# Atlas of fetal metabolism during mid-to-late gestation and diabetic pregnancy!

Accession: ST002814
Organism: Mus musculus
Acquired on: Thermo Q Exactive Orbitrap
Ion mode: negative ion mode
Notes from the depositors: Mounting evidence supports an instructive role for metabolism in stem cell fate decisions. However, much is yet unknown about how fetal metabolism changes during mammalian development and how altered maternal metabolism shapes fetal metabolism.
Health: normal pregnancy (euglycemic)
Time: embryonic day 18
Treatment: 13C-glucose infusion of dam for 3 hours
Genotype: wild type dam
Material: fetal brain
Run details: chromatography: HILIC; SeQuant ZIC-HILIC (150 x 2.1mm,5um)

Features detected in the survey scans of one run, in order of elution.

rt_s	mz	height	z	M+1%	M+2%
547	141.017	8.4e4	-	-	-
547	134.978	7.8e4	-	-	-
547	72.015	7.2e4	-	-	-
547	215.031	6.5e4	-	-	-
547	336.870	6.4e4	-	-	-
547	139.005	6.4e4	-	-	-
547	225.984	6.2e4	-	-	-
547	133.996	5.9e4	-	-	-
547	375.008	5.8e4	-	-	-
547	261.006	5.6e4	-	-	-
547	196.893	5.3e4	-	-	-
547	298.860	4.6e4	-	-	-
547	522.118	4.0e4	-	-	-
547	244.021	3.8e4	-	-	-
547	382.993	3.6e4	-	-	-
550	479.076	1.9e5	-	-	-
550	276.024	1.9e5	-	-	-
550	179.027	1.8e5	-	-	-
550	194.936	1.6e5	-	-	-
550	396.989	1.6e5	-	-	-
550	361.011	1.3e5	-	-	-
550	272.923	1.3e5	-	-	-
550	194.937	1.3e5	-	-	-
550	125.023	1.2e5	-	-	-
550	179.066	1.1e5	-	-	-
550	137.023	1.1e5	-	-	-
550	398.953	9.9e4	-	-	-
550	219.035	9.5e4	-	-	-
550	274.024	8.7e4	-	-	-
550	362.014	8.4e4	-	-	-
550	179.086	8.3e4	-	-	-
550	336.886	7.6e4	-	-	-
550	159.028	7.2e4	-	-	-
550	235.012	7.1e4	-	-	-
550	228.047	7.0e4	-	-	-
550	195.016	6.9e4	-	-	-
550	416.964	6.8e4	-	-	-
550	294.926	6.8e4	-	-	-
550	245.026	6.7e4	-	-	-
550	221.983	6.2e4	-	-	-
550	311.167	6.2e4	-	-	-
550	418.971	6.1e4	-	-	-
550	662.986	5.5e4	-	-	-
550	179.078	5.5e4	-	-	-
550	565.009	5.4e4	-	-	-
550	378.979	4.8e4	-	-	-
550	219.047	4.5e4	-	-	-
550	390.142	4.1e4	-	-	-
550	477.904	3.5e4	-	-	-
550	126.029	2.6e4	-	-	-
553	230.990	1.9e5	-	-	-
553	171.999	1.6e5	-	-	-
553	412.880	1.6e5	-	-	-
553	392.024	1.6e5	1	34	-
553	295.051	1.5e5	-	-	-
553	133.017	1.4e5	-	-	-
553	266.966	1.4e5	-	-	-
553	454.974	1.3e5	-	-	-
553	316.952	1.2e5	-	-	-
553	238.975	1.1e5	-	-	-
553	134.012	1.1e5	-	-	-
553	133.032	1.0e5	-	-	-
553	133.999	1.0e5	-	-	-
553	390.898	9.7e4	-	-	-
553	352.888	9.1e4	-	-	-
553	296.055	8.8e4	-	-	-
553	314.878	8.3e4	-	-	-
553	255.911	7.9e4	-	-	-
553	198.916	7.9e4	-	-	-
553	133.021	7.5e4	-	-	-
553	132.993	7.0e4	-	-	-
553	231.993	6.3e4	-	-	-
553	72.991	6.1e4	-	-	-
553	135.046	6.1e4	-	-	-
553	434.862	6.1e4	-	-	-
553	348.024	5.9e4	-	-	-
553	256.909	5.5e4	-	-	-
553	232.996	4.7e4	-	-	-
553	553.899	4.5e4	-	-	-
553	252.972	4.1e4	-	-	-
553	396.977	4.0e4	-	-	-
553	504.008	3.5e4	-	-	-
553	130.086	3.2e4	-	-	-
553	269.976	2.9e4	-	-	-
556	417.018	1.6e5	-	-	-
556	133.023	1.0e5	-	-	-
556	135.002	7.9e4	-	-	-
556	322.052	5.9e4	-	-	-
556	406.031	5.1e4	-	-	-
556	236.987	4.6e4	-	-	-
556	280.034	3.8e4	-	-	-
559	349.020	2.0e5	1	34	27
559	377.011	1.8e5	1	21	26
559	535.034	1.6e5	-	-	-
559	206.981	6.1e4	-	-	-
559	207.003	5.6e4	-	-	-
559	207.022	5.5e4	-	-	-
559	323.055	4.9e4	-	-	-
559	380.021	4.7e4	-	-	-
559	497.052	4.5e4	-	-	-
